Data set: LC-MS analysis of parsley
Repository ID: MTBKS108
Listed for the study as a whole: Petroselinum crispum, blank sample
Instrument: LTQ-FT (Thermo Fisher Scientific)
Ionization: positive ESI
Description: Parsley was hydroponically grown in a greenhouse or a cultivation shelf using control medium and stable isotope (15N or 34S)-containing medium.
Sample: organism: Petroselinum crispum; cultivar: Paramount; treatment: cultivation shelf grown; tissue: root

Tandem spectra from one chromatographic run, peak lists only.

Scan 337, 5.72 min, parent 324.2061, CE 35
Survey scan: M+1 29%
major [above 15% of base peak] at m/z 268.1884, 269.1676.
minor [below 15%] at m/z 212.0698, 283.9319, 306.9935.

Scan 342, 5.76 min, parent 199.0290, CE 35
major [above 15% of base peak] at m/z 80.9821, 83.0242, 97.0602, 157.9175.
minor [below 15%] at m/z 67.0901, 69.0516, 71.0064, 72.0226, 79.0209, 86.0021, 93.0470, 94.9928, 100.0556, 107.0455, 109.0873, 111.0781, 113.9726, 121.0187, 128.0528, 163.0785, 180.0968, 181.0745.

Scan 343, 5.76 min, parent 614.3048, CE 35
major [above 15% of base peak] at m/z 258.0656, 386.1821, 471.8478, 520.6707, 541.1705, 572.6823, 581.8085, 591.8787, 596.0474.
minor [below 15%] at m/z 359.2871, 509.2051, 568.0341.

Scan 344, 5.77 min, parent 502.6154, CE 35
major [above 15% of base peak] at m/z 166.0971, 342.2130, 375.9562, 419.2078, 431.0564, 431.7225, 444.7822, 456.1516, 461.1108, 466.8373, 470.3204, 472.3851, 484.3408, 485.2701, 487.6604, 493.2416.
minor [below 15%] at m/z 331.0307, 341.3351, 404.7894, 430.2965, 435.0418, 441.8836.

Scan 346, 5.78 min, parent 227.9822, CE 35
major [above 15% of base peak] at m/z 186.8815.
minor [below 15%] at m/z 200.0099, 210.0381.

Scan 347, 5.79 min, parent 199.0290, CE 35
major [above 15% of base peak] at m/z 82.9804, 96.9126, 157.8995.
minor [below 15%] at m/z 66.9116, 69.0127, 72.0038, 78.9873, 81.0325, 86.0036, 93.0176, 95.0634, 100.0581, 107.0003, 111.0847, 114.0585, 121.0724, 125.1331, 128.1427, 134.9012, 156.1516, 163.1481, 181.1339.

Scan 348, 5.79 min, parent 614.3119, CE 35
major [above 15% of base peak] at m/z 244.8660, 356.9316, 435.9825, 438.1087, 463.0083, 518.1193, 523.7695, 573.0717, 576.0624, 582.1480, 586.1647, 590.3105, 595.5452, 596.5920, 597.9967.
minor [below 15%] at m/z 288.0669, 501.1697.

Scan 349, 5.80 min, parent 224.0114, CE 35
major [above 15% of base peak] at m/z 182.9509, 206.0660, 207.0774.
minor [below 15%] at m/z 97.0372, 138.1736, 149.0673, 151.8868, 152.9666, 162.0800, 164.9662, 167.0693, 177.1157, 178.1268, 180.0749, 181.0538, 192.9482, 195.1936, 196.1795, 200.9959, 205.1085, 208.0837, 209.0712.

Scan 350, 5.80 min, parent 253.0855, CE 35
major [above 15% of base peak] at m/z 127.0160, 151.0541, 197.1639, 207.1030, 211.2173, 212.0539, 217.1505, 225.2436, 235.0586.
minor [below 15%] at m/z 108.9674, 128.9745, 152.0221, 174.9669, 178.9001, 182.0954, 186.9510, 193.0996, 194.9888, 204.9491, 223.1101, 234.2869, 238.0456.

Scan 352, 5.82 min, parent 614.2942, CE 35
major [above 15% of base peak] at m/z 457.0126, 470.4437, 471.2142, 512.4259, 552.3671, 555.1392, 569.7032, 573.0305, 582.5480, 585.5480, 587.5173, 596.1845, 597.2155.
minor [below 15%] at m/z 309.0276, 337.2122, 468.3483, 518.4662, 521.0433, 536.8852, 576.0076, 586.7913.

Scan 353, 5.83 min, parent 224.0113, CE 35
major [above 15% of base peak] at m/z 182.8876, 206.0257, 207.1058.
minor [below 15%] at m/z 121.0710, 125.0323, 151.0247, 152.1532, 153.0657, 163.1960, 165.0321, 166.9822, 177.0757, 178.0225, 181.8758, 195.1001, 196.0269, 205.0881, 208.0637.

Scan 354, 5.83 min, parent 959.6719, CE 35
major [above 15% of base peak] at m/z 896.5341, 912.8643, 918.5826, 923.9534, 933.7875.
